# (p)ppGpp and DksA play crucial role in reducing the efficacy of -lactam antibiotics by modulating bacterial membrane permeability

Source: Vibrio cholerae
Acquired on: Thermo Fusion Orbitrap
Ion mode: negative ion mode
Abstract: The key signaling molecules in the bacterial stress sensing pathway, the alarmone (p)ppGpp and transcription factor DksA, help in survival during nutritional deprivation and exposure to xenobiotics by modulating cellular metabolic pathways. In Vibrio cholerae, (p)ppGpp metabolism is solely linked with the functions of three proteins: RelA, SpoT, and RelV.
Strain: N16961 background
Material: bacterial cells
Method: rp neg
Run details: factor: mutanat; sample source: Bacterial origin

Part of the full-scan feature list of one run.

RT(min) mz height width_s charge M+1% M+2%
9.59 438.9826 2.4e4 50 - - -
9.59 485.0238 2.3e4 46 - - -
9.59 427.0009 2.3e4 48 - - -
9.59 611.0331 2.3e4 43 - - -
9.59 476.9980 2.3e4 50 - - -
9.59 394.8910 2.3e4 213 - - -
9.59 378.9827 2.1e4 21 - - -
9.59 509.0239 1.9e4 52 - - -
9.59 395.0136 1.9e4 71 - - -
9.59 595.0215 1.8e4 71 - - -
9.59 493.0292 1.8e4 36 - - -
9.59 541.0298 1.7e4 30 - - -
9.59 418.9762 1.6e4 25 - - -
9.59 495.0448 1.6e4 32 - - -
9.59 471.0252 1.6e4 30 - - -
9.59 473.0229 1.6e4 14 - - -
9.62 529.0107 3.3e4 48 - - -
9.62 394.9945 2.9e4 46 - - -
9.62 384.9905 2.4e4 46 - - -
9.62 562.9957 2.4e4 57 - - -
9.62 513.0354 2.3e4 48 - - -
9.62 491.0135 2.2e4 46 - - -
9.62 480.9925 2.1e4 66 - - -
9.62 507.0260 2.1e4 48 - - -
9.62 476.9796 2.0e4 48 - - -
9.62 320.9780 2.0e4 32 - - -
9.62 530.9893 2.0e4 59 - - -
9.62 641.0239 1.8e4 41 - - -
9.62 577.0315 1.7e4 54 - - -
9.62 336.9730 1.6e4 18 - - -
9.62 667.0209 1.4e4 39 - - -
9.62 180.8996 1.3e4 16 - - -
9.65 629.0240 2.8e4 45 - - -
9.65 348.9901 2.6e4 18 - - -
9.65 679.0210 2.6e4 37 - - -
9.65 647.0510 2.4e4 32 - - -
9.65 543.0263 2.4e4 46 - - -
9.65 459.0072 2.3e4 50 - - -
9.65 488.9795 2.2e4 30 - - -
9.65 679.0568 2.1e4 34 - - -
9.65 517.0300 1.9e4 29 - - -
9.65 650.9904 1.6e4 37 - - -
9.65 579.0635 1.6e4 25 - - -
9.65 525.0353 1.5e4 30 - - -
9.65 663.0083 1.4e4 41 - - -
9.68 550.9957 3.4e4 54 - - -
9.68 514.9951 3.3e4 52 - - -
9.68 647.0146 3.3e4 37 - - -
9.68 665.0415 3.3e4 32 - - -
9.68 521.0049 3.2e4 48 - - -
9.68 563.0322 3.2e4 46 - - -
9.68 600.9928 3.1e4 39 - - -
9.68 511.0008 3.1e4 41 - - -
9.68 697.0478 3.0e4 32 - - -
9.68 663.0263 2.9e4 34 - - -
9.68 404.9966 2.9e4 37 - - -
9.68 538.9955 2.8e4 39 - - -
9.68 545.0048 2.7e4 57 - - -
9.68 450.9824 2.7e4 37 - - -
9.68 413.0029 2.7e4 30 - - -
9.68 425.0043 2.6e4 48 - - -
9.68 475.0193 2.5e4 43 - - -
9.68 509.0044 2.5e4 41 - - -
9.68 414.9818 2.5e4 27 - - -
9.68 645.0358 2.4e4 39 - - -
9.68 597.0544 2.4e4 41 - - -
9.68 501.0161 2.3e4 37 - - -
9.68 506.9890 2.3e4 39 - - -
9.68 412.9854 2.3e4 45 - - -
9.68 627.0081 2.3e4 46 - - -
9.68 478.9943 2.3e4 37 - - -
9.68 617.0240 2.2e4 43 - - -
9.68 559.0207 2.2e4 52 - - -
9.68 693.0366 2.1e4 32 - - -
9.68 567.0268 2.1e4 46 - - -
9.68 627.0449 2.1e4 36 - - -
9.68 557.0236 2.1e4 62 - - -
9.68 729.0180 2.1e4 32 - - -
9.68 643.0394 2.0e4 41 - - -
9.68 599.0333 1.9e4 32 - - -
9.68 575.0326 1.9e4 37 - - -
9.68 581.0425 1.8e4 18 - - -
9.68 659.0148 1.8e4 39 - - -
9.68 645.0183 1.7e4 68 - - -
9.68 460.9864 1.7e4 32 - - -
9.68 677.0058 1.7e4 14 - - -
9.68 489.0352 1.6e4 25 - - -
9.68 623.0326 1.5e4 14 - - -
9.68 685.0114 1.4e4 9 - - -
9.68 615.0265 1.3e4 30 - - -
9.68 521.0418 1.2e4 13 - - -
9.71 701.0233 3.3e4 37 - - -
9.71 615.0450 3.2e4 34 - - -
9.71 341.1794 2.6e4 9 - - -
9.71 733.0295 2.6e4 41 - - -
9.71 495.0075 2.6e4 64 - - -
9.71 665.0053 2.5e4 39 - - -
9.71 446.9880 2.5e4 32 - - -
9.71 575.0143 2.2e4 37 - - -
9.71 160.8419 1.9e4 43 - - -
9.71 462.9824 1.9e4 30 - - -
9.71 591.0267 1.8e4 45 - - -
9.71 661.0108 1.8e4 41 - - -
9.71 459.3271 1.7e4 18 - - -
9.74 579.0076 3.4e4 41 - - -
9.74 410.9879 3.4e4 30 - - -
9.74 449.0029 3.2e4 30 - - -
9.74 457.0094 3.1e4 32 - - -
9.74 520.9857 3.0e4 36 - - -
9.74 564.9919 2.9e4 41 - - -
9.74 585.0176 2.6e4 37 - - -
9.74 489.0159 2.6e4 32 - - -
9.74 611.0137 2.5e4 39 - - -
9.74 695.0325 2.5e4 34 - - -
9.74 422.9877 2.4e4 39 - - -
9.74 541.0105 2.3e4 39 - - -
9.74 494.9886 2.2e4 43 - - -
9.74 557.0047 2.1e4 45 - - -
9.74 568.9869 2.1e4 41 - - -
9.74 495.0272 2.0e4 82 - - -
9.74 258.9161 2.0e4 477 - - -
9.74 523.0195 1.9e4 30 - - -
9.74 521.0231 1.8e4 46 - - -
9.74 613.0122 1.8e4 71 - - -
9.74 588.9923 1.8e4 39 - - -
9.74 675.0456 1.7e4 36 - - -
9.74 653.0053 1.7e4 41 - - -
9.74 627.0277 1.7e4 66 - - -
9.74 463.0186 1.6e4 16 - - -
9.74 577.0474 1.6e4 36 - - -
9.74 691.0208 1.5e4 27 - - -
9.74 671.0333 1.3e4 37 - - -
9.77 649.0107 3.3e4 41 - - -
9.77 613.0294 3.3e4 36 - - -
9.77 715.0387 3.1e4 29 - - -
9.77 552.9919 3.0e4 39 - - -
9.77 596.9983 2.8e4 45 - - -
9.77 571.0018 2.6e4 43 - - -
9.77 430.9941 2.6e4 34 - - -
9.77 595.0385 2.5e4 37 - - -
9.77 526.9951 2.4e4 43 - - -
9.77 477.0170 2.3e4 70 - - -
9.77 482.2608 2.2e4 43 - - -
9.77 603.0084 2.2e4 46 - - -
9.77 643.0203 2.2e4 45 - - -
9.77 607.0206 2.2e4 55 - - -
9.77 558.9829 2.1e4 48 - - -
9.77 711.0274 2.1e4 32 - - -
9.77 539.0324 1.9e4 25 - - -
9.77 675.0262 1.8e4 30 - - -
9.77 699.0075 1.7e4 34 - - -
9.77 607.0390 1.7e4 14 - - -
9.77 573.0173 1.7e4 36 - - -
9.77 673.0306 1.6e4 18 - - -
9.77 644.9989 1.6e4 37 - - -
9.77 542.9892 1.5e4 46 - - -
9.77 483.0256 1.5e4 39 - - -
9.77 747.0452 1.5e4 30 - - -
9.77 729.0546 1.4e4 14 - - -
9.80 687.0075 3.0e4 41 - - -
9.80 466.9939 3.0e4 36 - - -
9.80 632.9990 3.0e4 39 - - -
9.80 561.0169 3.0e4 36 - - -
9.80 525.0165 2.8e4 36 - - -
9.80 507.0067 2.8e4 41 - - -
9.80 512.9984 2.6e4 62 - - -
9.80 577.0114 2.6e4 37 - - -
9.80 553.0112 2.5e4 55 - - -
9.80 629.0046 2.3e4 46 - - -
9.80 713.0232 2.1e4 32 - - -
9.80 697.0116 2.0e4 34 - - -
9.80 515.0312 1.8e4 23 - - -
9.80 661.0664 1.7e4 20 - - -
9.80 571.0389 1.6e4 23 - - -
9.80 649.0301 1.6e4 30 - - -
9.80 672.9922 1.6e4 36 - - -
9.80 603.0451 1.6e4 20 - - -
9.80 474.9820 1.6e4 34 - - -
9.80 605.0233 1.3e4 13 - - -
9.80 547.0377 1.3e4 14 - - -
9.83 475.0001 3.1e4 32 - - -
9.83 531.0071 3.0e4 43 - - -
9.83 434.9873 2.6e4 36 - - -
9.83 533.0222 2.4e4 34 - - -
9.83 677.0420 2.3e4 27 - - -
9.83 560.9980 2.3e4 45 - - -
9.83 532.9860 2.3e4 34 - - -
9.83 609.0174 2.2e4 43 - - -
9.83 824.4679 2.2e4 32 - - -
9.83 602.9889 2.1e4 32 - - -
9.83 629.0600 1.8e4 23 - - -
9.83 398.9871 1.8e4 14 - - -
9.83 625.0296 1.8e4 39 - - -
9.83 580.9871 1.7e4 37 - - -
9.83 659.0513 1.7e4 32 - - -
9.83 620.9984 1.6e4 45 - - -
9.83 556.9863 1.6e4 39 - - -
9.83 657.0360 1.5e4 21 - - -
9.83 693.0170 1.4e4 30 - - -
9.83 585.0542 1.3e4 14 - - -
9.83 538.9768 1.2e4 23 - - -
9.86 249.1531 3.2e4 7 - - -
9.86 551.0129 3.1e4 34 - - -
9.86 543.0073 2.8e4 43 - - -
9.86 513.0162 2.8e4 37 - - -
9.86 519.0070 2.6e4 37 - - -
9.86 681.0169 2.5e4 43 - - -
9.86 492.9912 2.4e4 43 - - -
9.86 589.0295 2.2e4 34 - - -
9.86 593.0236 2.2e4 41 - - -
9.86 545.0239 2.1e4 70 - - -
9.86 719.0138 2.1e4 41 - - -
9.86 500.9795 2.0e4 36 - - -
9.86 635.0147 1.9e4 46 - - -
9.86 591.0083 1.9e4 41 - - -
9.86 574.9953 1.6e4 36 - - -
9.86 496.9849 1.6e4 30 - - -
9.86 646.9952 1.3e4 27 - - -
9.86 633.0170 1.3e4 30 - - -
9.86 709.0118 1.3e4 16 - - -
9.86 731.0140 1.3e4 29 - - -
9.86 677.0242 1.2e4 18 - - -
9.89 378.9810 2.8e4 11 - - -
9.89 358.9749 2.3e4 11 - - -
9.89 571.0192 2.3e4 27 - - -
9.89 595.0020 2.3e4 45 - - -
9.89 528.9916 2.3e4 41 - - -
9.89 751.0199 2.0e4 32 - - -
9.89 682.9962 1.9e4 39 - - -
9.89 612.9932 1.9e4 46 - - -
9.89 162.8390 1.7e4 53 - - -
9.89 621.0355 1.7e4 36 - - -
9.89 448.9843 1.6e4 21 - - -
9.89 621.0160 1.6e4 32 - - -
9.89 704.9982 1.5e4 32 - - -
9.92 524.9980 2.3e4 46 - - -
9.92 667.0015 2.2e4 37 - - -
9.92 589.0103 2.2e4 36 - - -
9.92 539.0137 2.2e4 43 - - -
9.92 625.0109 1.8e4 41 - - -
9.92 603.0254 1.7e4 25 - - -
9.95 569.0035 2.9e4 39 - - -
9.95 559.0015 2.7e4 37 - - -
9.95 499.0025 2.6e4 80 - - -
9.95 601.0101 2.0e4 37 - - -
9.95 582.9831 1.9e4 32 - - -
9.95 544.9860 1.8e4 30 - - -
9.95 516.9932 1.8e4 86 - - -
9.95 639.0267 1.8e4 43 - - -
9.95 640.9861 1.7e4 34 - - -
9.95 608.9990 1.6e4 30 - - -
9.95 570.9829 1.5e4 27 - - -
9.95 578.9889 1.3e4 29 - - -
9.95 709.0477 1.1e4 14 - - -
9.98 504.9914 3.0e4 37 - - -
9.98 472.9845 2.8e4 36 - - -
9.98 548.9982 2.7e4 48 - - -
9.98 634.9949 2.6e4 36 - - -
9.98 536.9982 2.4e4 45 - - -
9.98 581.0054 2.2e4 73 - - -
9.98 583.0189 2.2e4 32 - - -
9.98 563.0147 2.1e4 77 - - -
9.98 593.0049 2.0e4 37 - - -
9.98 576.9923 1.9e4 37 - - -
9.98 614.9893 1.7e4 36 - - -
9.98 565.0283 1.5e4 34 - - -
9.98 639.0071 1.5e4 32 - - -
9.98 598.9956 1.4e4 64 - - -
9.98 653.0418 1.3e4 16 - - -
9.98 512.9794 1.3e4 16 - - -
9.98 665.0229 1.2e4 18 - - -
9.98 452.9779 1.2e4 18 - - -
10.01 484.9846 2.1e4 34 - - -
10.01 174.0019 2.1e4 46 - - -
10.01 607.0009 1.8e4 30 - - -
10.01 641.0046 1.3e4 32 - - -
10.04 277.1447 3.0e4 7 - - -
10.04 228.9906 1.5e4 30 - - -
10.04 299.9192 1.3e4 23 - - -
10.04 873.4905 1.1e4 23 - - -
10.04 302.9872 9.4e3 18 - - -
10.07 315.2542 3.3e4 16 - - -
10.07 702.5084 1.7e4 32 - - -
10.07 566.9886 1.6e4 46 - - -
10.07 773.4706 1.5e4 32 - - -
10.07 765.0356 1.4e4 27 - - -
10.07 522.9818 1.3e4 21 - - -
10.07 284.9969 1.2e4 37 - - -
10.07 307.1376 1.2e4 18 - - -
10.07 716.9979 1.1e4 16 - - -
10.10 422.2315 2.8e4 11 - - -
10.10 586.9944 2.3e4 34 - - -
10.10 146.9232 1.8e4 80 - - -
10.10 619.0009 1.7e4 30 - - -
10.10 428.9781 1.6e4 9 - - -
10.10 737.0040 1.5e4 25 - - -
10.10 440.9783 1.2e4 9 - - -
10.10 490.9751 1.0e4 18 - - -
10.13 918.4709 2.1e4 32 1 47 -
10.13 799.4863 2.1e4 27 1 43 -
10.13 840.4548 1.2e4 34 - - -
10.13 218.9888 1.1e4 16 - - -
10.13 853.4463 1.0e4 37 - - -
10.13 510.9816 1.0e4 16 - - -
10.13 733.5031 9.4e3 32 - - -
10.16 377.2731 2.1e4 66 - - -
10.16 855.4624 1.9e4 37 - - -
10.16 338.9885 9.2e3 39 - - -
10.19 772.4673 2.9e4 23 - - -
10.19 777.5041 2.8e4 29 1 41 -
10.19 775.5508 2.8e4 57 - - -
10.19 159.9792 1.2e4 18 - - -
10.19 745.5569 1.1e4 41 - - -
10.19 232.9319 1.0e4 105 - - -
10.19 695.0138 9.0e3 11 - - -
10.22 718.5396 2.0e4 34 - - -
10.22 683.0133 1.3e4 9 - - -
10.22 408.9718 1.1e4 11 - - -
10.22 658.9951 9.3e3 7 - - -
10.25 785.5158 9.0e3 11 - - -
10.25 91.0133 8.6e3 11 - - -
10.28 285.2070 1.4e4 14 - - -
10.31 323.1068 3.3e4 9 - - -
10.31 469.1103 1.9e4 7 - - -
10.34 980.6643 2.2e4 7 - - -
10.34 287.2231 1.6e4 5 - - -
10.34 265.0987 1.3e4 7 - - -
10.34 395.1060 1.3e4 7 - - -
10.37 271.2276 1.2e4 9 - - -
10.37 269.2123 1.2e4 7 - - -
10.37 70.1168 1.1e4 7 - - -
10.39 365.2369 1.8e4 12 - - -
10.39 676.4929 1.0e4 27 - - -
10.42 355.1117 2.5e4 11 - - -
10.42 501.1154 2.0e4 9 - - -
10.42 427.1110 1.1e4 9 - - -
10.42 411.1335 9.1e3 7 - - -
10.42 357.1087 8.7e3 7 - - -
10.42 452.2784 8.5e3 11 - - -
10.42 986.6537 7.9e3 7 - - -
10.45 620.9977 6.6e3 11 - - -
10.45 547.0206 6.1e3 21 - - -
10.48 509.2887 2.4e4 67 1 34 -
10.48 415.0012 9.2e3 28 - - -
10.48 91.0133 8.1e3 27 - - -
10.48 659.4663 7.7e3 12 - - -
10.48 272.9805 7.6e3 30 - - -
10.48 361.0098 7.4e3 7 - - -
10.48 680.9981 5.5e3 9 - - -
10.48 733.0301 5.5e3 11 - - -
10.51 744.5560 2.5e4 23 - - -
10.51 437.2677 2.0e4 7 - - -
10.51 139.0763 1.3e4 59 - - -
10.51 321.1531 1.1e4 23 - - -
10.51 650.5563 7.1e3 21 - - -
10.51 378.9183 6.7e3 11 - - -
10.51 150.9986 6.7e3 16 - - -
10.51 447.0274 5.9e3 11 - - -
10.51 389.0051 5.8e3 12 - - -
10.54 183.0662 3.3e4 155 - - -
10.54 313.2384 2.7e4 9 - - -
10.54 586.2376 2.4e4 5 - - -
10.54 692.4594 2.2e4 62 - - -
10.54 617.4191 1.7e4 25 1 38 -
10.54 368.9996 1.2e4 106 - - -
10.54 712.4931 1.2e4 16 - - -
10.54 420.9917 8.6e3 19 - - -
10.54 91.0131 7.9e3 55 - - -
10.54 499.0201 7.5e3 18 - - -
10.54 730.5398 7.1e3 14 - - -
10.54 319.0388 6.9e3 90 - - -
10.54 415.0210 5.9e3 11 - - -
10.57 813.4904 2.5e4 19 1 40 -
10.57 824.4679 2.0e4 30 1 63 -
10.57 784.5115 1.6e4 21 1 67 -
10.57 295.2281 1.5e4 11 - - -
10.57 776.5535 1.5e4 37 - - -
10.57 619.4349 1.4e4 39 - - -
10.57 218.9888 1.4e4 11 - - -
10.57 300.9920 1.1e4 37 - - -
10.57 758.4864 9.8e3 34 - - -
10.57 315.0074 9.3e3 84 - - -
10.57 815.5064 8.8e3 14 - - -
10.57 159.0661 8.0e3 35 - - -
10.57 164.9272 7.5e3 27 - - -
10.57 158.0821 7.3e3 83 - - -
10.57 497.0045 6.3e3 12 - - -
10.57 533.0421 5.5e3 11 - - -
10.60 442.1665 2.3e4 7 - - -
10.60 649.5530 2.0e4 21 - - -
10.60 255.0263 1.2e4 107 - - -
10.60 182.9886 1.1e4 34 - - -
10.60 746.4527 9.3e3 14 - - -
10.60 356.9991 9.1e3 11 - - -
10.60 451.0386 9.0e3 39 - - -
10.60 202.9937 7.4e3 85 - - -
10.60 246.9812 7.3e3 51 - - -
10.60 165.0192 7.2e3 91 - - -
10.60 287.0326 7.1e3 25 - - -
10.60 188.9980 7.1e3 46 - - -
